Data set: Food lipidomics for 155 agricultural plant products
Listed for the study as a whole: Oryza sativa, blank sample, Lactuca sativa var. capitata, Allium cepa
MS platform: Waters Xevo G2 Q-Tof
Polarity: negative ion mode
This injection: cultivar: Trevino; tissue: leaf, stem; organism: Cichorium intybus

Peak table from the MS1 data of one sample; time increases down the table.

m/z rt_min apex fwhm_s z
197.810 9.76 3.1e2 3 -
195.814 9.76 2.0e2 3 -
123.058 9.76 1.8e2 2 -
138.025 9.76 1.8e2 2 -
134.037 9.76 1.6e2 2 -
673.469 9.76 3.9e2 1 -
759.455 9.77 2.1e2 2 -
106.042 9.77 1.6e2 2 -
180.841 9.79 6.0e2 3 -
204.944 9.79 1.8e2 3 -
756.444 9.79 2.8e2 4 -
142.880 9.79 2.4e2 3 -
938.507 9.79 2.3e2 2 -
137.035 9.79 1.7e2 2 -
734.455 9.80 2.7e2 2 -
771.411 9.80 1.9e2 1 -
195.811 9.80 1.9e2 6 -
123.056 9.80 2.4e2 2 -
286.763 9.80 1.5e2 3 -
691.435 9.80 6.2e2 1 -
673.476 9.80 3.3e2 1 -
485.291 9.80 3.2e2 2 -
698.482 9.83 3.3e2 2 -
136.055 9.83 2.0e2 1 -
1471.922 9.83 1.9e2 2 -
137.009 9.83 4.7e2 1 -
320.722 9.83 2.7e2 5 -
694.452 9.84 4.7e2 2 -
754.422 9.84 2.3e2 2 -
199.808 9.85 2.1e2 2 -
142.880 9.85 2.0e2 3 -
197.808 9.85 3.6e2 2 -
123.060 9.85 2.1e2 3 -
699.492 9.87 2.5e2 4 -
691.426 9.87 2.1e2 1 -
127.050 9.87 1.7e2 2 -
793.426 9.87 2.6e2 2 -
231.933 9.87 1.5e2 3 -
320.719 9.88 3.2e2 2 -
197.810 9.88 3.6e2 1 -
938.535 9.88 2.1e2 2 -
146.965 9.88 2.5e2 2 -
673.477 9.89 3.4e2 4 -
485.277 9.89 1.7e2 2 -
791.418 9.89 2.3e2 2 -
187.940 9.89 1.6e2 4 -
699.503 9.90 1.8e2 2 -
937.524 9.90 2.6e2 3 -
791.408 9.90 1.5e2 2 -
144.882 9.91 4.6e2 2 -
322.713 9.91 4.6e2 2 -
734.464 9.91 1.8e2 3 -
670.462 9.92 2.9e2 3 -
691.442 9.92 3.7e2 2 -
672.474 9.93 6.1e2 5 -
938.535 9.93 2.3e2 1 -
870.626 9.93 2.2e2 5 -
139.009 9.93 2.0e2 2 -
219.844 9.93 1.6e2 2 -
134.035 9.94 1.5e2 1 -
123.055 9.95 1.9e2 3 -
691.426 9.95 4.8e2 2 -
756.449 9.95 1.8e2 4 -
672.466 9.95 5.0e2 1 -
146.970 9.95 1.9e2 1 -
137.014 9.95 1.7e2 1 -
142.881 9.96 3.8e2 3 -
673.464 9.97 6.0e2 2 -
692.444 9.97 3.9e2 2 -
101.933 9.98 2.4e2 2 -
187.947 9.98 2.4e2 3 -
107.023 9.98 2.2e2 3 -
136.052 9.98 1.6e2 2 -
195.811 9.99 2.8e2 3 -
123.057 9.99 2.1e2 1 -
672.468 10.00 7.3e2 3 -
157.934 10.00 2.3e2 2 -
699.478 10.00 2.0e2 2 -
127.050 10.00 1.7e2 4 -
951.492 10.00 1.7e2 2 -
696.471 10.00 4.9e2 5 -
937.533 10.00 3.3e2 2 -
110.035 10.01 1.6e2 2 -
691.422 10.02 2.6e2 2 -
123.055 10.02 2.2e2 5 -
106.040 10.02 2.0e2 4 -
729.420 10.02 1.8e2 3 -
698.484 10.03 3.4e2 2 -
485.286 10.03 1.7e2 3 -
938.538 10.03 6.9e2 1 -
322.717 10.03 3.3e2 2 -
756.448 10.04 2.5e2 1 -
324.719 10.05 1.8e2 2 -
112.998 10.05 2.3e2 1 -
1415.035 10.05 1.6e2 2 -
672.475 10.06 6.1e2 3 -
142.878 10.06 3.2e2 2 -
144.880 10.06 3.0e2 5 -
150.067 10.06 2.2e2 2 -
673.466 10.06 3.1e2 2 -
